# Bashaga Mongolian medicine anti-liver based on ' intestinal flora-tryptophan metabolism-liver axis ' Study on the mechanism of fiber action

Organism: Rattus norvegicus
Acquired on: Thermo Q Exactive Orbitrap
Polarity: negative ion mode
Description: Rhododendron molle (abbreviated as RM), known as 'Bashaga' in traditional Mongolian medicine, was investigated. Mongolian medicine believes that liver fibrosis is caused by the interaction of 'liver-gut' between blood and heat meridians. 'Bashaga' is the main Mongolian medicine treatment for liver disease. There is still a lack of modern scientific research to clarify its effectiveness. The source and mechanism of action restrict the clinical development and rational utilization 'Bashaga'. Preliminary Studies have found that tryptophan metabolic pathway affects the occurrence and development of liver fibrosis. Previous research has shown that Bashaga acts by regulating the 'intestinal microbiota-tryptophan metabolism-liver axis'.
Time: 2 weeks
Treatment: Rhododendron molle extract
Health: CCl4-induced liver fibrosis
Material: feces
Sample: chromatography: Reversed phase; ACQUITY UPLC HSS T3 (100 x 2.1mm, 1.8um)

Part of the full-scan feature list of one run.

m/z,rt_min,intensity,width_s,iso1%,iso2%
482.287,6.13,1.2e6,9,24,-
415.318,6.13,8.3e5,9,24,-
437.291,6.17,7.9e6,15,26,4
459.273,6.17,3.5e6,17,25,4
501.322,6.17,9.0e5,11,37,-
170.832,6.20,4.0e6,21,-,-
449.327,6.20,2.8e6,15,29,6
168.835,6.20,2.5e6,24,-,-
172.829,6.20,2.1e6,24,-,-
143.864,6.20,1.9e6,84,-,-
197.851,6.20,1.6e6,86,-,-
195.854,6.20,1.2e6,84,-,-
495.279,6.20,1.2e6,13,30,-
495.333,6.20,1.1e6,15,31,-
199.849,6.20,8.3e5,80,11,35
174.828,6.20,7.9e5,47,-,-
309.171,6.24,4.3e6,11,17,-
505.354,6.24,7.2e5,13,40,-
391.285,6.27,1.1e8,15,26,4
473.327,6.27,2.6e7,9,32,6
783.577,6.27,1.4e7,9,56,16
315.254,6.27,5.8e6,15,17,2
146.965,6.27,3.8e6,17,-,-
645.494,6.27,2.4e6,11,42,11
160.841,6.27,2.4e6,24,3,92
805.559,6.27,2.3e6,9,50,17
427.262,6.27,2.1e6,11,23,26
536.323,6.27,1.6e6,9,35,-
491.210,6.27,1.4e6,13,32,-
132.867,6.27,9.3e5,77,-,-
558.304,6.27,8.0e5,9,37,-
521.243,6.27,8.0e5,17,20,-
541.315,6.27,7.8e5,9,23,-
865.619,6.27,7.6e5,6,-,-
487.343,6.31,3.2e6,11,37,-
141.867,6.31,2.8e6,86,-,-
424.247,6.31,1.3e6,9,27,-
134.864,6.31,7.6e5,24,-,-
164.835,6.31,7.2e5,47,-,-
485.327,6.38,4.4e6,11,29,-
377.270,6.38,1.6e6,11,23,-
214.879,6.45,3.2e6,48,-,-
187.860,6.45,3.2e6,84,-,-
189.857,6.45,2.1e6,84,2,-
241.899,6.45,1.6e6,26,-,-
122.893,6.45,1.4e6,32,-,-
168.886,6.45,1.4e6,28,-,-
216.876,6.45,1.0e6,48,-,-
195.905,6.45,8.7e5,26,-,-
146.938,6.45,8.4e5,54,-,-
580.328,6.45,8.2e5,9,36,-
321.207,6.49,1.6e6,9,21,-
596.323,6.49,1.4e6,11,40,8
469.296,6.49,7.5e5,11,27,-
438.263,6.52,6.7e5,9,-,-
239.129,6.60,2.2e6,9,14,-
195.138,6.60,1.9e6,9,11,-
313.239,6.71,2.6e6,11,20,2
447.312,6.71,8.6e5,11,28,-
503.338,6.71,6.2e5,9,36,-
455.317,6.74,1.6e6,9,32,-
438.263,6.78,4.8e6,11,21,4
301.238,6.78,7.3e5,9,18,-
457.332,6.81,3.1e7,9,31,5
389.270,6.81,7.0e6,15,27,3
525.320,6.81,1.6e6,11,36,6
435.275,6.81,6.0e5,11,34,-
535.273,6.85,1.8e7,9,32,4
471.311,6.85,1.0e7,9,33,-
483.273,6.85,2.2e6,19,23,5
487.343,6.88,1.6e6,17,35,5
505.354,6.88,1.3e6,9,29,-
445.296,6.92,7.7e5,11,33,-
197.807,6.99,1.6e6,54,2,45
195.810,6.99,1.2e6,65,-,-
190.928,6.99,6.8e5,56,-,-
493.354,6.99,6.1e5,11,28,-
279.233,7.03,1.2e6,9,19,-
243.899,7.03,1.1e6,17,-,-
335.223,7.07,7.7e5,9,-,-
453.301,7.10,3.3e6,9,32,-
479.301,7.10,2.3e6,9,29,-
433.296,7.10,1.1e6,9,-,-
849.623,7.21,1.8e7,8,64,19
449.327,7.21,1.3e7,10,28,4
459.273,7.21,6.1e6,17,29,-
457.332,7.21,3.6e6,8,37,-
841.619,7.21,3.3e6,8,50,-
485.327,7.21,2.9e6,12,46,-
580.328,7.21,2.5e6,12,33,-
293.179,7.21,2.4e6,12,-,-
537.289,7.21,1.5e6,10,-,-
476.278,7.21,1.2e6,8,-,-
391.491,7.21,1.1e6,8,-,-
454.281,7.21,8.7e5,12,-,-
371.189,7.21,7.5e5,8,-,-
187.941,7.21,7.2e5,17,-,-
231.931,7.21,7.0e5,8,-,-
532.213,7.21,6.8e5,8,-,-
160.024,7.21,6.1e5,12,-,-
